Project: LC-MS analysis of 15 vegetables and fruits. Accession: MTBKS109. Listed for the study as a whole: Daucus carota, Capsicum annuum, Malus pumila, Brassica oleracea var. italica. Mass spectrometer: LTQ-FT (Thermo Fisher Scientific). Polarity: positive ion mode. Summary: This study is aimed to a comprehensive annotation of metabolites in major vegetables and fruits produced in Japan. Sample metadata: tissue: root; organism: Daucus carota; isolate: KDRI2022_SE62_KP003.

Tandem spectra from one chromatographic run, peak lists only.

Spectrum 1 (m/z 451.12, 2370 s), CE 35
184.98 | 32 / 271.04 | 40 / 365.24 | 49 / 407.15 | 1000

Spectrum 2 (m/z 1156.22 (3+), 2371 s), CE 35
434.21 | 136 / 699.27 | 100 / 723.23 | 705 / 724.02 | 208 / 736.63 | 112 / 830.41 | 188 / 841.51 | 146 / 932.27 | 684 / 933.53 | 161 / 935.73 | 155 / 969.36 | 368 / 986.19 | 182 / 1006.11 | 136 / 1031.29 | 107 / 1032.25 | 167 / 1040.25 | 689 / 1051.11 | 103 / 1114.74 | 123 / 1122.90 | 157 / 1126.76 | 171 / 1167.61 | 103 / 1213.04 | 561 / 1213.67 | 533 / 1236.08 | 222 / 1248.73 | 1000 / 1261.13 | 98 / 1266.90 | 579 / 1312.82 | 155 / 1348.46 | 202 / 1365.08 | 300 / 1384.03 | 98 / 1445.62 | 226 / 1502.62 | 108 / 1539.79 | 101 / 1595.07 | 365 / 1603.55 | 106

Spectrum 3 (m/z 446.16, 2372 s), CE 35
131.01 | 49 / 145.10 | 74 / 163.01 | 1000 / 197.01 | 64 / 198.87 | 35 / 273.95 | 112 / 335.25 | 53 / 345.15 | 36 / 357.36 | 90 / 360.36 | 34 / 362.41 | 156 / 365.21 | 67 / 372.72 | 229 / 375.26 | 120 / 387.31 | 58 / 393.14 | 402 / 402.25 | 83 / 410.19 | 473 / 411.07 | 652 / 418.10 | 39 / 422.78 | 52 / 428.04 | 135 / 429.13 | 410 / 437.18 | 262

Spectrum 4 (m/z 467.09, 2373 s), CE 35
287.18 | 40 / 381.20 | 64 / 423.07 | 1000 / 449.22 | 54

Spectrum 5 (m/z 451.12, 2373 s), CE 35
271.10 | 36 / 365.21 | 68 / 407.13 | 1000

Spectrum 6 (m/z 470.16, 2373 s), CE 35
178.93 | 34 / 308.06 | 1000 / 451.97 | 33

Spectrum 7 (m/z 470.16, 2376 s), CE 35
179.00 | 32 / 308.07 | 1000

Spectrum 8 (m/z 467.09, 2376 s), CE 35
381.16 | 57 / 423.13 | 1000 / 449.26 | 59

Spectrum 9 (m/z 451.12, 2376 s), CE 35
271.14 | 36 / 365.17 | 56 / 389.07 | 30 / 407.20 | 1000

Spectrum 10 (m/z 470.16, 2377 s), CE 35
178.93 | 66 / 223.00 | 51 / 308.06 | 799 / 309.07 | 1000 / 427.21 | 306

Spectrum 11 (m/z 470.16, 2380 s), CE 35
179.02 | 34 / 308.07 | 1000

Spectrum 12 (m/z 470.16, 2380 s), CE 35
179.04 | 36 / 223.09 | 57 / 308.07 | 1000 / 309.04 | 963 / 427.19 | 238

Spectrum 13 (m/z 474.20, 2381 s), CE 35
163.07 | 339 / 171.91 | 41 / 185.26 | 43 / 206.88 | 93 / 225.60 | 93 / 226.33 | 61 / 230.41 | 50 / 278.84 | 55 / 295.19 | 79 / 310.13 | 52 / 311.10 | 157 / 312.24 | 274 / 322.98 | 55 / 327.29 | 138 / 341.11 | 58 / 345.28 | 54 / 367.11 | 82 / 371.20 | 107 / 375.22 | 90 / 385.06 | 47 / 393.25 | 93 / 402.12 | 51 / 408.19 | 54 / 411.13 | 184 / 412.02 | 49 / 416.30 | 54 / 425.81 | 49 / 429.12 | 1000 / 430.13 | 707 / 431.02 | 89 / 443.34 | 103 / 446.44 | 51 / 455.57 | 154 / 456.21 | 283 / 457.51 | 47 / 465.39 | 70

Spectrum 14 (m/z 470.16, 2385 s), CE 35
178.88 | 46 / 223.09 | 68 / 308.03 | 992 / 309.05 | 1000 / 427.26 | 272

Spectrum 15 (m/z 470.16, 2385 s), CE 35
223.01 | 36 / 308.07 | 151 / 309.25 | 367 / 310.15 | 1000 / 427.19 | 103 / 428.25 | 195 / 453.47 | 30 / 454.30 | 34

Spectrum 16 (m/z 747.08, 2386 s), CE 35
318.08 | 315 / 319.35 | 78 / 380.35 | 78 / 414.81 | 83 / 449.04 | 78 / 474.37 | 121 / 485.07 | 153 / 509.24 | 53 / 542.33 | 74 / 546.10 | 126 / 548.66 | 69 / 576.14 | 112 / 582.37 | 78 / 584.53 | 156 / 600.30 | 203 / 602.01 | 103 / 606.13 | 116 / 618.43 | 294 / 626.40 | 97 / 645.97 | 63 / 661.39 | 363 / 665.25 | 59 / 680.19 | 852 / 688.28 | 106 / 688.93 | 294 / 696.57 | 87 / 698.45 | 324 / 701.72 | 1000 / 702.93 | 260 / 707.88 | 324 / 710.37 | 63 / 728.50 | 150 / 729.25 | 293 / 734.98 | 83 / 736.98 | 141

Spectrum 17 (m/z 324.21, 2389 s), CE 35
211.97 | 32 / 268.11 | 1000

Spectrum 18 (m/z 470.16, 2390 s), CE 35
308.07 | 169 / 309.10 | 283 / 310.16 | 1000 / 427.24 | 73 / 428.20 | 135

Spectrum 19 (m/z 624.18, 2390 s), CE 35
178.95 | 137 / 214.97 | 73 / 233.06 | 57 / 308.12 | 1000 / 316.88 | 73 / 339.34 | 37 / 397.62 | 39 / 461.61 | 59 / 467.96 | 50 / 477.12 | 73 / 494.93 | 122 / 549.31 | 57 / 559.32 | 38 / 565.97 | 32 / 574.02 | 31 / 583.11 | 32 / 606.21 | 68

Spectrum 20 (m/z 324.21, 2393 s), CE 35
268.09 | 1000

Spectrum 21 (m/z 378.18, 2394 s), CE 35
332.95 | 86 / 343.10 | 1000 / 360.18 | 123 / 360.78 | 124

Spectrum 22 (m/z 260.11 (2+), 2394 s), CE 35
219.06 | 67 / 225.11 | 31 / 242.02 | 208 / 250.97 | 1000

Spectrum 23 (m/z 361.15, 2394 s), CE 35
134.90 | 32 / 136.93 | 35 / 144.93 | 35 / 182.10 | 62 / 192.99 | 138 / 199.00 | 186 / 220.97 | 90 / 229.07 | 36 / 275.18 | 34 / 287.05 | 55 / 299.12 | 284 / 315.22 | 1000 / 325.33 | 97 / 343.11 | 585 / 344.10 | 48 / 352.06 | 264 / 354.42 | 93

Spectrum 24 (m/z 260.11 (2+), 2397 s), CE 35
218.97 | 83 / 232.10 | 31 / 237.03 | 30 / 242.15 | 245 / 251.02 | 1000

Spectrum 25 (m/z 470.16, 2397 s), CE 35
308.10 | 163 / 309.08 | 213 / 310.13 | 1000

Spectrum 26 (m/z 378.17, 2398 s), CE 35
333.12 | 90 / 343.03 | 1000 / 360.07 | 147 / 360.91 | 198

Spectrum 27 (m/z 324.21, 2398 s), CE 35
212.06 | 32 / 268.13 | 1000

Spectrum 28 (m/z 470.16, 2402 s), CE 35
308.04 | 1000

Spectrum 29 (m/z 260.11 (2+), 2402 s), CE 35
214.16 | 45 / 218.85 | 102 / 232.12 | 58 / 236.97 | 40 / 242.00 | 374 / 243.07 | 48 / 251.09 | 1000

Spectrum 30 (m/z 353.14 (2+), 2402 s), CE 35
219.65 | 43 / 264.11 | 92 / 274.42 | 56 / 335.08 | 399 / 344.14 | 1000 / 453.20 | 97 / 471.23 | 71 / 576.35 | 48 / 582.13 | 69 / 600.27 | 332

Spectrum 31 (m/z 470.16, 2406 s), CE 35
179.03 | 30 / 308.07 | 1000

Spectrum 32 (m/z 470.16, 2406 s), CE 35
178.99 | 54 / 180.03 | 30 / 308.09 | 842 / 309.15 | 1000 / 341.91 | 33 / 389.16 | 54 / 406.99 | 87 / 409.29 | 89 / 424.95 | 33 / 427.24 | 86 / 453.25 | 68

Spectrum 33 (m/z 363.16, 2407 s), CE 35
165.01 | 43 / 176.93 | 37 / 182.96 | 172 / 200.80 | 100 / 327.21 | 63 / 345.05 | 1000 / 347.96 | 30 / 353.69 | 58

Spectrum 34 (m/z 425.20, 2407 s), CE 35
176.81 | 58 / 213.02 | 33 / 230.90 | 45 / 238.83 | 50 / 246.94 | 40 / 310.31 | 39 / 335.09 | 43 / 336.76 | 38 / 343.88 | 43 / 345.09 | 194 / 371.28 | 68 / 389.08 | 285 / 396.32 | 31 / 407.07 | 1000 / 408.06 | 34

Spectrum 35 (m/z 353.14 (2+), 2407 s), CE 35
232.96 | 32 / 274.40 | 43 / 335.11 | 354 / 335.81 | 42 / 344.12 | 1000 / 453.14 | 66 / 471.12 | 57 / 582.24 | 46 / 600.22 | 182

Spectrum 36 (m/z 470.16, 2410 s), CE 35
162.93 | 82 / 178.99 | 53 / 308.04 | 1000

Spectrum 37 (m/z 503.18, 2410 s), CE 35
148.89 | 51 / 177.12 | 55 / 194.98 | 1000 / 209.06 | 42 / 210.01 | 62 / 246.93 | 50 / 308.94 | 79 / 340.76 | 76 / 357.04 | 986 / 457.97 | 63 / 459.04 | 38 / 467.04 | 43 / 477.99 | 57 / 485.30 | 118

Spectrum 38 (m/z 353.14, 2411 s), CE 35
130.13 | 30 / 184.96 | 73 / 200.22 | 45 / 252.89 | 32 / 261.23 | 48 / 263.99 | 46 / 274.47 | 61 / 293.16 | 56 / 307.12 | 58 / 309.03 | 39 / 311.15 | 63 / 325.19 | 51 / 326.43 | 51 / 334.32 | 46 / 335.11 | 696 / 336.01 | 50 / 344.15 | 1000 / 345.39 | 38

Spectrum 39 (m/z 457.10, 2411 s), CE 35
208.99 | 56 / 355.20 | 31 / 371.17 | 45 / 413.23 | 1000 / 439.15 | 62

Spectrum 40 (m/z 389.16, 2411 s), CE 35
119.94 | 62 / 166.00 | 554 / 209.91 | 1000 / 227.01 | 38 / 371.10 | 195 / 371.79 | 352 / 379.97 | 31
